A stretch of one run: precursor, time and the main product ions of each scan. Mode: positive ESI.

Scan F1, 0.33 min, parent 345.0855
328.070 [100.0]
152.063 [69.4]
183.987 [46.6]
181.990 [21.4]
327.997 [17.9]
185.986 [16.6]
93.016 [11.8]
301.083 [10.7]
328.191 [9.8]
236.989 [9.7]
291.985 [8.2]
75.990 [7.9]
95.012 [7.7]
317.078 [6.6]
238.988 [6.4]
327.066 [5.7]
216.020 [5.4]
110.042 [5.3]
256.085 [5.2]
255.085 [5.0]
57.041 [4.8]
251.990 [4.6]

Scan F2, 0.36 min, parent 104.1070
104.105 [100.0]
60.081 [31.0]
58.066 [19.1]
59.072 [1.6]

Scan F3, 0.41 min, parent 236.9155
138.938 [100.0]
136.940 [55.7]
236.916 [39.7]
194.096 [32.8]
192.082 [9.2]
193.089 [5.8]
98.975 [5.3]
176.879 [4.9]
179.074 [4.7]
195.136 [3.6]
167.068 [2.8]
135.080 [2.2]

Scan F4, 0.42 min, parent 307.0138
307.013 [100.0]
188.073 [5.9]
201.054 [4.8]
225.094 [4.5]
289.207 [3.8]
272.163 [2.9]
247.115 [2.8]
202.971 [2.5]
167.085 [2.4]
166.952 [2.2]
165.074 [2.1]
136.945 [1.9]
290.098 [1.9]
209.069 [1.6]
247.143 [1.6]
225.047 [1.5]
265.032 [1.4]
254.226 [1.4]
238.077 [1.4]
247.064 [1.2]
112.897 [1.2]
225.058 [1.2]

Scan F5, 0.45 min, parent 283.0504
283.051 [100.0]
135.078 [3.1]
136.085 [2.6]
223.098 [2.5]
265.188 [2.4]
213.131 [2.3]
114.960 [2.2]
248.134 [2.2]
119.049 [2.2]
171.025 [2.2]
267.007 [2.2]
137.088 [2.0]
107.088 [1.6]
181.087 [1.5]
102.967 [1.3]
120.085 [1.3]
265.151 [1.3]
132.076 [1.2]
224.143 [1.2]
266.154 [1.2]
133.063 [1.1]
151.075 [1.1]

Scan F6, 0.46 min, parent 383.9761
383.976 [100.0]
367.265 [10.8]
293.978 [9.9]
346.016 [6.2]
339.986 [4.3]
200.041 [3.7]
339.969 [3.2]
138.058 [3.2]
302.018 [2.9]
337.966 [2.5]
295.984 [2.0]
288.935 [2.0]
349.242 [1.9]
367.202 [1.6]
337.958 [1.4]
337.977 [1.3]
117.093 [1.3]
258.045 [1.3]
349.269 [1.2]
153.081 [1.1]
331.228 [1.1]
100.111 [1.1]

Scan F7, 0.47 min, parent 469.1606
469.160 [100.0]
409.162 [18.0]
452.170 [16.4]
396.109 [6.4]
451.147 [4.4]
452.333 [4.2]
416.311 [3.5]
434.312 [3.5]
332.142 [3.4]
388.194 [3.1]
410.161 [2.4]
434.155 [2.2]
387.147 [1.4]
395.104 [1.4]
219.173 [1.3]
176.014 [1.2]
387.104 [1.2]
371.139 [1.2]
349.118 [1.1]
160.901 [1.1]
378.102 [0.9]
303.133 [0.8]

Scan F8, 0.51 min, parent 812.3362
425.138 [100.0]
426.142 [98.9]

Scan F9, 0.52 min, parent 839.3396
453.168 [100.0]
425.137 [46.3]
839.340 [12.2]

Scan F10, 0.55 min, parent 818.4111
415.213 [100.0]
432.239 [49.6]
387.182 [30.6]
818.411 [24.1]
404.208 [17.4]
119.086 [11.0]
281.140 [5.9]
135.081 [3.0]
267.124 [2.2]

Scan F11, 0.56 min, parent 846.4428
415.210 [100.0]
432.237 [51.7]
846.440 [17.1]
281.139 [14.6]
119.086 [14.2]
135.081 [6.5]
397.202 [5.4]
295.118 [5.0]

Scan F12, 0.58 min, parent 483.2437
483.249 [100.0]
69.047 [26.7]
415.211 [26.7]
119.086 [12.2]
135.081 [3.9]
466.185 [2.8]
465.352 [2.6]
448.350 [2.6]
397.200 [2.4]
423.236 [2.0]
430.339 [1.9]
481.714 [1.8]
466.361 [1.5]
281.140 [1.5]
448.294 [1.4]
412.282 [1.3]
363.193 [1.2]
411.319 [0.8]
136.082 [0.8]
431.190 [0.8]
284.174 [0.7]
384.305 [0.7]

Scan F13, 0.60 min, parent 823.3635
437.195 [100.0]
823.366 [32.9]
409.163 [23.5]
453.168 [2.1]

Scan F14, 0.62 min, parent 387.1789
105.071 [100.0]
331.130 [62.1]
175.015 [25.7]
121.065 [20.3]
267.123 [8.1]
275.070 [6.9]
93.072 [5.6]
231.076 [5.3]
79.056 [4.2]
147.066 [3.9]
102.129 [3.9]
119.049 [3.8]
227.046 [3.7]
281.101 [3.4]
69.036 [3.4]
369.210 [2.8]
77.040 [2.7]
133.064 [2.5]
83.049 [2.4]
263.090 [2.3]
103.056 [2.3]

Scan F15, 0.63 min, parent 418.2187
418.220 [100.0]
119.086 [45.8]
120.090 [44.6]
121.093 [12.9]
135.079 [5.1]
136.083 [4.2]
400.209 [4.0]
401.185 [3.9]
283.149 [3.5]
267.125 [2.4]
249.115 [2.2]
133.063 [2.0]
281.139 [1.9]
298.128 [1.9]
88.113 [1.8]
284.148 [1.6]
117.072 [1.6]
138.090 [1.6]
91.055 [1.4]
118.072 [1.4]
297.122 [1.3]
122.094 [1.3]

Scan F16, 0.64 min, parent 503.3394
88.114 [100.0]
89.117 [24.1]
416.213 [2.4]

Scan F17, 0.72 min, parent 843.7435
453.156 [100.0]
415.221 [71.8]
453.175 [62.5]
432.241 [54.9]
456.155 [37.6]
429.388 [36.5]
416.224 [35.9]
415.199 [35.9]
119.084 [19.2]
437.205 [12.3]

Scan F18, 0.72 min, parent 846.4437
415.211 [100.0]
432.238 [39.4]
281.139 [12.9]
846.441 [12.7]
119.086 [11.5]
135.081 [5.2]
397.202 [4.3]
295.118 [3.9]

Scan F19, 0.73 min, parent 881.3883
467.183 [100.0]
453.166 [47.7]
881.388 [29.6]
437.192 [2.2]
466.190 [2.1]

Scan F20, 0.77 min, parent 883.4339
469.203 [100.0]
437.193 [22.6]
468.185 [13.7]
467.183 [8.3]
453.167 [7.1]
455.165 [4.9]
454.170 [2.8]
515.324 [2.0]

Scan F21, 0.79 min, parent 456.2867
456.281 [100.0]
88.113 [47.1]
439.340 [23.5]
421.329 [19.3]
403.319 [13.9]
385.311 [4.8]
375.324 [4.8]
327.204 [3.8]
59.064 [3.6]
393.335 [2.2]
177.113 [2.1]
439.237 [1.8]
89.058 [1.7]
357.317 [1.5]
240.163 [1.3]
279.236 [1.3]
396.246 [1.3]
395.316 [1.2]
133.088 [1.2]
57.072 [1.2]
119.086 [1.0]
289.218 [1.0]

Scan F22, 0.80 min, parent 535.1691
453.167 [100.0]
535.170 [43.3]
475.149 [17.3]
437.191 [10.0]
401.090 [3.8]
517.389 [3.5]

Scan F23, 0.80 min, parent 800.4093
415.213 [100.0]
369.183 [60.3]
386.208 [36.5]
432.237 [28.2]
800.412 [27.0]
313.120 [11.9]
119.086 [11.6]
281.137 [4.7]
397.204 [3.4]
135.079 [2.7]
414.227 [2.1]

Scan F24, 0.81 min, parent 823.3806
437.194 [100.0]
823.379 [62.0]
409.171 [29.7]
455.168 [6.1]
453.168 [4.6]
438.198 [4.1]
408.187 [3.2]
454.171 [2.8]
439.198 [2.7]

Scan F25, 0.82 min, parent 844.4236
415.212 [100.0]
413.196 [67.8]
844.429 [42.0]
432.238 [31.6]
430.223 [30.3]
279.122 [23.8]
263.126 [12.0]
119.085 [11.7]
281.137 [7.9]
437.193 [7.4]
438.200 [6.9]
133.065 [5.2]
395.185 [5.0]
453.168 [3.5]
454.172 [3.4]
135.081 [3.3]
446.259 [2.8]
429.229 [2.6]

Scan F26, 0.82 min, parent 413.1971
133.065 [100.0]
413.196 [90.4]
279.122 [85.5]
263.125 [17.2]
395.189 [9.9]
119.087 [6.4]
396.306 [5.8]
129.058 [4.1]
105.073 [4.0]
135.080 [3.9]
111.047 [2.8]
69.036 [2.7]
396.277 [2.6]
263.144 [2.4]
261.107 [2.1]
396.290 [2.1]

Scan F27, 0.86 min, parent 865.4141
451.209 [100.0]
865.410 [54.7]
453.167 [41.6]
437.192 [33.3]
451.152 [22.4]
434.187 [4.8]
433.174 [4.1]
450.199 [2.7]
416.213 [2.1]

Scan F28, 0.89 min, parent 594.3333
594.332 [100.0]
538.266 [12.5]
88.114 [12.1]
451.165 [1.4]
577.282 [1.0]
592.435 [0.6]
102.127 [0.5]

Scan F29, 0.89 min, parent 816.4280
415.213 [100.0]
251.129 [44.8]
385.204 [33.9]
432.239 [33.1]
816.425 [28.4]
402.230 [20.2]
119.086 [10.0]
133.065 [9.5]
281.140 [7.8]
420.188 [6.6]
439.249 [4.3]
474.291 [4.1]
437.192 [3.0]
419.178 [2.9]
339.201 [2.2]
135.080 [2.1]

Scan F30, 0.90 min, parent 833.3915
419.185 [100.0]
437.193 [40.9]
833.389 [40.0]
435.160 [8.5]
421.212 [4.2]
479.243 [2.5]
436.162 [2.1]

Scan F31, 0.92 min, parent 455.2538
455.254 [100.0]
59.063 [26.2]
420.318 [1.4]
438.340 [1.1]
402.316 [0.8]
395.240 [0.6]
419.342 [0.6]

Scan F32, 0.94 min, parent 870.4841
439.248 [100.0]
474.284 [86.7]
870.478 [74.7]
397.201 [40.7]
263.128 [39.0]
261.112 [33.6]
455.168 [26.8]
414.227 [25.6]
119.086 [22.5]
456.166 [22.2]
454.168 [12.4]
457.259 [9.9]
456.270 [7.4]
453.181 [5.0]
453.158 [4.0]
177.127 [3.5]
323.188 [3.3]
305.180 [3.3]
438.201 [3.3]
111.043 [3.2]
473.259 [3.2]
199.110 [2.1]

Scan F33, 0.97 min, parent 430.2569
430.256 [100.0]
88.114 [72.3]
133.065 [42.9]
413.197 [39.7]
251.128 [22.2]
279.123 [22.0]
119.086 [6.8]
395.193 [6.6]
263.134 [6.0]
133.101 [4.3]
357.141 [4.3]
385.198 [3.6]
281.248 [3.5]
261.114 [2.9]
203.179 [2.7]
120.087 [2.6]
395.324 [2.5]
377.302 [2.5]
149.097 [2.4]
135.082 [2.3]
413.325 [2.3]
413.234 [2.3]

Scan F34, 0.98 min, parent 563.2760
563.275 [100.0]
503.307 [11.6]
59.063 [10.0]
503.208 [3.1]
437.206 [2.5]
459.184 [2.4]
545.416 [2.4]
503.242 [2.3]
527.292 [2.2]
459.301 [2.0]
527.328 [2.0]
443.270 [1.8]
503.132 [1.6]
503.182 [1.2]
88.117 [0.9]
504.256 [0.9]
485.294 [0.9]
459.071 [0.9]
459.216 [0.9]
459.148 [0.7]
251.128 [0.7]
250.186 [0.7]

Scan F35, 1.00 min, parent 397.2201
119.085 [100.0]
263.127 [89.4]
135.082 [9.1]
337.211 [8.3]
133.065 [6.5]
199.113 [4.5]
129.053 [4.4]
111.045 [4.3]
362.273 [4.2]
107.089 [4.1]
69.035 [3.6]
274.276 [3.4]
117.072 [3.2]
83.048 [3.1]
171.119 [2.6]
217.123 [2.5]
91.054 [2.5]
157.103 [2.1]
159.117 [2.1]

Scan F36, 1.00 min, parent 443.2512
443.257 [100.0]
59.063 [25.9]
398.210 [24.8]
389.348 [18.6]
407.353 [12.5]
119.088 [9.8]
425.372 [8.4]
263.132 [6.4]
147.112 [3.9]
264.131 [3.9]
100.108 [3.8]
120.087 [3.6]
88.111 [3.5]
425.299 [3.0]
323.207 [2.6]
264.117 [2.3]
425.347 [2.2]
408.355 [2.2]
383.263 [2.1]
323.238 [1.9]
179.145 [1.9]
101.107 [1.8]

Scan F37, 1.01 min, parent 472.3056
472.308 [100.0]
88.114 [35.7]
437.358 [16.0]
455.362 [12.7]
419.351 [11.6]
401.342 [11.4]
391.359 [9.2]
409.367 [6.7]
102.131 [6.6]
409.341 [6.3]
171.095 [5.6]
303.158 [5.4]
277.217 [5.2]
311.193 [4.7]
74.101 [4.1]
321.236 [4.0]
455.308 [3.8]
455.385 [3.8]
437.241 [3.7]
153.093 [3.0]
251.206 [2.8]
419.328 [2.7]

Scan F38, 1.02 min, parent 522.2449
505.224 [100.0]
522.247 [81.4]
449.149 [68.1]
393.088 [28.2]
105.070 [19.1]
265.106 [10.5]
385.170 [8.0]
337.022 [7.3]
119.049 [6.8]
437.195 [6.4]
88.113 [4.9]
260.993 [3.4]
129.055 [3.0]
505.357 [2.6]
487.338 [2.1]

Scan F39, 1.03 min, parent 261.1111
261.113 [100.0]
98.977 [46.8]
140.002 [13.5]
159.000 [12.4]
160.037 [11.5]
99.981 [11.3]
220.096 [8.5]
159.033 [8.3]
201.066 [8.1]
141.007 [7.2]
69.034 [6.3]
111.042 [5.3]
83.052 [4.2]
133.066 [3.7]
201.025 [3.6]
177.086 [3.4]
141.042 [3.0]
243.186 [3.0]
219.057 [2.8]
201.136 [2.7]
107.078 [2.6]
160.000 [2.4]

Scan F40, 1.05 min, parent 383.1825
301.140 [100.0]
133.065 [35.8]
383.183 [29.6]
233.119 [21.3]
366.283 [15.6]
88.115 [15.3]
59.066 [14.0]
265.153 [13.3]
365.308 [12.6]
348.270 [11.4]
231.106 [10.1]
337.186 [9.3]
325.299 [9.2]
159.113 [9.0]
187.113 [8.4]
262.971 [6.6]
119.089 [6.1]
201.085 [5.8]
325.275 [5.5]
249.118 [4.8]
126.103 [4.6]
187.131 [4.2]

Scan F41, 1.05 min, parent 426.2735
426.280 [100.0]
88.114 [58.0]
391.287 [5.9]
409.222 [5.9]
409.310 [5.5]
159.117 [3.7]
187.113 [3.3]
188.117 [3.1]
409.387 [2.8]
391.306 [2.7]
373.268 [2.6]
160.120 [2.5]
102.128 [2.5]
363.305 [2.2]
292.156 [2.0]
133.066 [1.9]
409.334 [1.8]
111.121 [1.7]
100.115 [1.6]
119.085 [1.6]
408.349 [1.6]
391.322 [1.5]

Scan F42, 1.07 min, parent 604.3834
604.378 [100.0]
263.167 [26.7]
177.126 [17.3]
587.421 [14.9]
207.104 [14.2]
475.231 [14.1]
292.230 [7.4]
505.223 [6.9]
544.329 [5.7]
100.111 [5.5]
405.169 [5.0]
560.215 [4.4]
505.212 [4.1]
274.271 [4.1]
88.114 [3.9]
100.116 [3.6]
544.237 [2.9]
140.071 [2.2]
586.414 [1.5]
102.131 [1.2]
393.371 [1.2]

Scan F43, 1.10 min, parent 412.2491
412.247 [100.0]
100.113 [76.6]
377.306 [60.4]
359.297 [43.9]
88.114 [27.8]
395.312 [27.3]
133.065 [16.7]
83.088 [12.4]
349.311 [11.4]
325.285 [9.0]
395.373 [6.9]
261.117 [6.5]
199.128 [6.3]
245.127 [6.2]
205.153 [6.1]
395.184 [6.0]
352.220 [5.6]
323.264 [5.4]
153.096 [4.9]
114.086 [4.8]
149.135 [4.6]
261.227 [4.0]

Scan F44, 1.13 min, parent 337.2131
337.214 [100.0]
59.063 [50.8]
133.066 [24.7]
187.110 [12.3]
159.119 [8.1]
119.085 [6.4]
254.146 [5.4]
279.093 [5.4]
319.266 [5.2]
84.085 [4.9]
211.163 [3.9]
143.086 [3.9]
319.228 [3.9]
254.161 [3.5]
105.068 [3.2]
277.182 [3.0]
319.200 [2.9]
256.952 [2.3]
157.097 [2.3]
217.040 [2.1]
131.082 [2.1]
201.047 [2.1]

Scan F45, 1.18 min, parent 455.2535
455.256 [100.0]
59.064 [48.4]
119.086 [5.9]
391.351 [5.2]
419.344 [4.2]
438.353 [3.6]
391.366 [2.2]
437.310 [1.9]
279.125 [1.7]
437.342 [1.7]
133.064 [1.7]
437.359 [1.6]
59.087 [1.4]
101.111 [1.3]
420.348 [1.2]
420.318 [1.2]
402.309 [1.2]
401.343 [1.2]
383.330 [1.2]
281.209 [1.0]

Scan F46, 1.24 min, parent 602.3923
544.341 [100.0]
602.393 [17.8]
184.073 [11.8]
526.330 [5.2]

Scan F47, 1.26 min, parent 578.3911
520.339 [100.0]
578.392 [15.1]
184.073 [12.7]
502.328 [6.9]
104.108 [2.2]

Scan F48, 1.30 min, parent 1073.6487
1073.644 [100.0]
1061.654 [32.8]
542.323 [26.5]
566.321 [10.8]
520.339 [7.6]
1062.661 [6.3]
544.343 [5.9]
543.330 [4.4]
483.242 [2.9]
567.329 [2.6]
583.299 [2.3]
507.244 [2.1]
558.302 [1.8]
1015.694 [1.6]
1070.230 [1.2]
559.297 [1.2]
518.321 [1.1]
534.358 [1.0]
1015.671 [1.0]
572.333 [1.0]
545.357 [0.9]
483.263 [0.9]

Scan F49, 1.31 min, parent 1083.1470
1083.149 [100.0]
542.324 [16.7]
543.326 [5.8]
558.294 [4.3]
566.322 [3.4]
544.333 [3.2]
559.299 [2.6]
1061.642 [2.2]
483.243 [1.9]
567.329 [1.9]
520.353 [1.7]
811.493 [1.6]
520.332 [1.5]
1079.661 [1.1]
1062.649 [1.1]
1061.658 [1.1]
518.327 [1.1]
582.268 [1.0]
582.306 [1.0]
484.234 [0.9]
1039.646 [0.9]
1022.495 [0.9]

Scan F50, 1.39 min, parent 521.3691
184.074 [100.0]
503.333 [57.9]
185.077 [29.6]
104.108 [22.6]
125.000 [6.4]
105.111 [6.2]
338.278 [4.2]
519.685 [3.8]
86.098 [3.7]
444.258 [2.7]
258.110 [2.7]
166.063 [2.0]

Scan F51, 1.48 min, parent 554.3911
496.340 [100.0]
184.074 [18.5]
554.394 [14.1]
478.329 [7.8]
104.108 [2.4]

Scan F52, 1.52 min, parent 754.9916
518.321 [100.0]
496.339 [69.2]
754.993 [19.6]
459.250 [19.3]
519.326 [10.0]
184.074 [7.8]
497.347 [6.7]
478.334 [5.5]
104.109 [2.7]

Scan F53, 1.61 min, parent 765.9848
518.321 [100.0]
459.249 [25.3]
765.986 [23.4]
519.326 [6.5]

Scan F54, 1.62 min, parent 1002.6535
1002.656 [100.0]
991.670 [58.6]
496.339 [17.9]
518.321 [10.7]
992.677 [9.9]
459.250 [1.8]
497.341 [1.6]
534.291 [1.2]
478.327 [1.2]

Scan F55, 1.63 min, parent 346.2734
346.276 [100.0]
329.005 [39.5]
253.000 [20.5]
98.984 [19.3]
302.034 [13.2]
174.992 [12.3]
176.991 [11.1]
287.159 [5.4]
258.042 [5.2]
284.022 [5.1]
251.005 [4.4]
242.011 [3.7]
328.220 [3.6]
329.082 [2.9]
171.117 [2.6]
163.148 [2.6]
119.084 [2.2]
265.083 [2.0]
214.046 [1.8]
161.130 [1.5]
142.084 [1.4]
79.057 [1.1]

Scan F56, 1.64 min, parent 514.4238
514.422 [100.0]
329.206 [18.8]
328.205 [13.4]
497.395 [9.9]
327.201 [6.0]
133.086 [5.7]
89.061 [3.4]
134.089 [2.1]
461.399 [2.1]
177.112 [2.1]
479.403 [2.0]
135.089 [1.7]
443.385 [1.4]
458.156 [1.4]
178.116 [1.3]
179.116 [1.3]
100.114 [1.1]
406.251 [1.0]
90.066 [1.0]
414.757 [0.9]
285.181 [0.9]
284.181 [0.8]

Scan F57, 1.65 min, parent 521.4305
462.257 [100.0]
503.411 [88.1]
504.244 [86.6]
184.072 [76.2]
461.251 [40.9]
467.395 [30.6]
485.394 [29.1]
503.330 [24.5]
104.109 [22.5]
461.194 [20.7]
465.182 [20.1]
391.356 [18.5]
185.076 [17.9]
497.347 [15.3]
405.124 [9.9]
459.250 [8.1]
314.285 [7.4]
105.069 [7.3]
119.087 [6.9]
105.110 [6.8]
133.071 [6.4]
485.417 [6.1]

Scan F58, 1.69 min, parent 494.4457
494.442 [100.0]
477.217 [75.8]
435.170 [66.0]
88.113 [48.1]
229.002 [34.4]
183.041 [12.9]
379.107 [11.4]
435.281 [10.1]
184.073 [8.4]
477.382 [5.4]
459.343 [5.1]
147.021 [5.0]
441.328 [5.0]
477.305 [4.8]
417.167 [4.7]
104.108 [3.4]
86.096 [3.2]
271.057 [3.2]
453.195 [3.1]
165.031 [3.0]
434.149 [3.0]
283.171 [2.8]

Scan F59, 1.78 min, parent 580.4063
522.356 [100.0]
580.408 [18.6]
184.074 [11.0]
504.346 [7.6]
104.109 [2.4]

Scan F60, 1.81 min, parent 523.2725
184.074 [100.0]
505.349 [60.6]
185.077 [30.6]
104.108 [22.4]
105.111 [6.2]
125.000 [5.5]
340.292 [5.3]
86.098 [4.0]
521.688 [3.6]
446.275 [2.9]
258.110 [2.8]

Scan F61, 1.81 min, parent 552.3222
552.323 [100.0]
88.113 [28.1]
496.333 [8.5]
535.286 [8.0]
184.073 [5.7]
517.396 [3.2]
535.392 [2.9]
535.446 [2.6]
509.260 [2.4]
499.380 [2.4]
119.084 [2.2]
186.080 [1.8]
331.136 [1.8]
535.411 [1.6]
472.368 [1.4]
237.162 [1.3]
59.064 [1.3]
492.140 [1.3]
492.234 [1.3]
104.107 [1.2]
492.163 [1.2]
436.184 [1.2]

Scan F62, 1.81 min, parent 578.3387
578.335 [100.0]
88.113 [29.1]
435.171 [7.5]
457.206 [2.6]
491.233 [2.4]
518.254 [2.3]
229.001 [2.0]
560.474 [1.9]
298.280 [1.5]
520.336 [1.2]
480.321 [0.8]
449.145 [0.8]
393.085 [0.7]
102.131 [0.6]
520.356 [0.6]

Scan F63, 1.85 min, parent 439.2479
319.195 [100.0]
439.248 [62.3]
379.216 [15.4]
135.081 [6.4]
263.130 [5.0]
207.102 [5.0]
133.066 [3.4]
305.176 [3.3]
379.252 [3.2]
320.197 [2.9]
159.117 [2.6]
327.291 [2.6]
161.134 [2.5]
107.087 [2.2]

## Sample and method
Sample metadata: method: reversed-phase LC-MS, positive mode, QTOF; run type: pooled QC
Project: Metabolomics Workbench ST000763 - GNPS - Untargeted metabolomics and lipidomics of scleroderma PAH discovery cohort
